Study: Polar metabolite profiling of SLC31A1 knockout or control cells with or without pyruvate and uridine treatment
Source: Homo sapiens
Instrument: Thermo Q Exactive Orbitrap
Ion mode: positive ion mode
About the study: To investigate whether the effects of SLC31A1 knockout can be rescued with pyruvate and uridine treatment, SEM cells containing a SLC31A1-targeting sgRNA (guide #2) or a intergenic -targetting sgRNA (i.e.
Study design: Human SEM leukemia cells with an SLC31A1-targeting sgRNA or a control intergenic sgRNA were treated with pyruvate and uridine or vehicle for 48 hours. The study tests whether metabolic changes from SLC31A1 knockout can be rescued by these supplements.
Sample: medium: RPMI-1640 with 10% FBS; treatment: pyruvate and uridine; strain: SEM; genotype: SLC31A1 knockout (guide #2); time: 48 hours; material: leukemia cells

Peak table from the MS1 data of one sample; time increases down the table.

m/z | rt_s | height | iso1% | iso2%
421.096 | 612 | 5.0e4 | - | -
146.165 | 612 | 4.7e4 | - | -
246.061 | 613 | 1.3e5 | - | -
353.107 | 613 | 1.1e5 | - | -
529.082 | 613 | 6.5e4 | - | -
229.199 | 613 | 4.5e4 | - | -
250.056 | 613 | 4.4e4 | - | -
352.103 | 613 | 4.2e4 | - | -
352.122 | 613 | 4.0e4 | - | -
146.045 | 613 | 3.7e4 | - | -
221.077 | 615 | 1.9e5 | - | -
433.094 | 615 | 1.9e5 | - | -
401.069 | 615 | 1.3e5 | - | -
418.096 | 615 | 6.6e4 | - | -
140.034 | 615 | 4.4e4 | - | -
158.045 | 615 | 4.1e4 | - | -
346.056 | 615 | 3.8e4 | - | -
445.136 | 615 | 3.7e4 | - | -
147.055 | 615 | 3.4e4 | - | -
142.026 | 616 | 9.2e4 | - | -
391.086 | 618 | 3.5e5 | 16 | -
314.107 | 618 | 2.4e5 | - | -
488.002 | 618 | 5.6e4 | - | -
202.180 | 618 | 5.3e4 | - | -
207.061 | 618 | 4.8e4 | - | -
159.149 | 618 | 4.6e4 | - | -
482.149 | 618 | 4.2e4 | - | -
390.102 | 619 | 1.1e5 | - | -
335.096 | 619 | 9.7e4 | - | -
172.024 | 619 | 8.0e4 | - | -
482.113 | 619 | 7.4e4 | - | -
430.118 | 619 | 5.0e4 | - | -
346.039 | 621 | 1.2e5 | - | -
284.097 | 621 | 6.4e4 | - | -
327.070 | 621 | 5.0e4 | - | -
404.128 | 621 | 4.0e4 | - | -
480.098 | 621 | 3.6e4 | - | -
460.129 | 621 | 3.2e4 | - | -
263.123 | 623 | 4.2e5 | 11 | -
335.073 | 623 | 3.1e5 | - | -
112.050 | 623 | 1.3e5 | - | -
248.087 | 623 | 8.4e4 | - | -
243.026 | 623 | 5.0e4 | - | -
142.948 | 623 | 3.7e4 | - | -
358.123 | 623 | 3.5e4 | - | -
442.118 | 624 | 1.7e5 | - | -
360.054 | 624 | 5.5e4 | - | -
314.074 | 624 | 5.1e4 | - | -
234.097 | 624 | 4.6e4 | - | -
357.933 | 624 | 4.3e4 | - | -
340.122 | 624 | 4.1e4 | - | -
394.094 | 624 | 3.7e4 | - | -
183.076 | 624 | 3.4e4 | - | -
114.055 | 626 | 4.3e4 | - | -
135.055 | 626 | 3.8e4 | - | -
98.096 | 626 | 3.2e4 | - | -
273.072 | 627 | 3.8e5 | 11 | -
369.052 | 627 | 2.1e5 | - | -
319.076 | 627 | 2.1e5 | - | -
484.129 | 627 | 1.6e5 | - | -
265.103 | 627 | 1.5e5 | - | -
489.084 | 627 | 1.1e5 | - | -
385.086 | 627 | 7.4e4 | - | -
314.087 | 627 | 6.7e4 | - | -
540.156 | 627 | 6.3e4 | - | -
290.145 | 627 | 5.8e4 | - | -
115.050 | 627 | 5.0e4 | - | -
201.087 | 627 | 5.0e4 | - | -
421.108 | 627 | 4.8e4 | - | -
430.106 | 627 | 4.6e4 | - | -
217.082 | 627 | 4.4e4 | - | -
103.058 | 627 | 3.3e4 | - | -
440.102 | 629 | 8.6e4 | - | -
618.146 | 629 | 5.2e4 | - | -
453.086 | 629 | 5.2e4 | - | -
285.093 | 629 | 4.8e4 | - | -
386.091 | 629 | 4.1e4 | - | -
75.055 | 629 | 3.8e4 | - | -
408.112 | 630 | 1.8e5 | - | -
345.041 | 630 | 1.5e5 | - | -
366.101 | 630 | 7.1e4 | - | -
290.086 | 630 | 6.1e4 | - | -
262.139 | 630 | 5.9e4 | - | -
124.039 | 630 | 5.2e4 | - | -
347.057 | 632 | 3.8e5 | - | -
227.055 | 632 | 2.8e5 | - | -
364.097 | 632 | 2.3e5 | - | -
184.048 | 632 | 2.1e5 | - | -
348.055 | 632 | 1.7e5 | - | -
370.133 | 632 | 1.7e5 | - | -
274.056 | 632 | 1.6e5 | - | -
431.078 | 632 | 1.5e5 | - | -
259.044 | 632 | 1.4e5 | - | -
306.081 | 632 | 1.2e5 | - | -
415.083 | 632 | 1.2e5 | - | -
318.081 | 632 | 8.9e4 | - | -
378.101 | 632 | 8.6e4 | - | -
363.031 | 632 | 7.2e4 | - | -
209.077 | 632 | 6.6e4 | - | -
403.096 | 632 | 5.5e4 | - | -
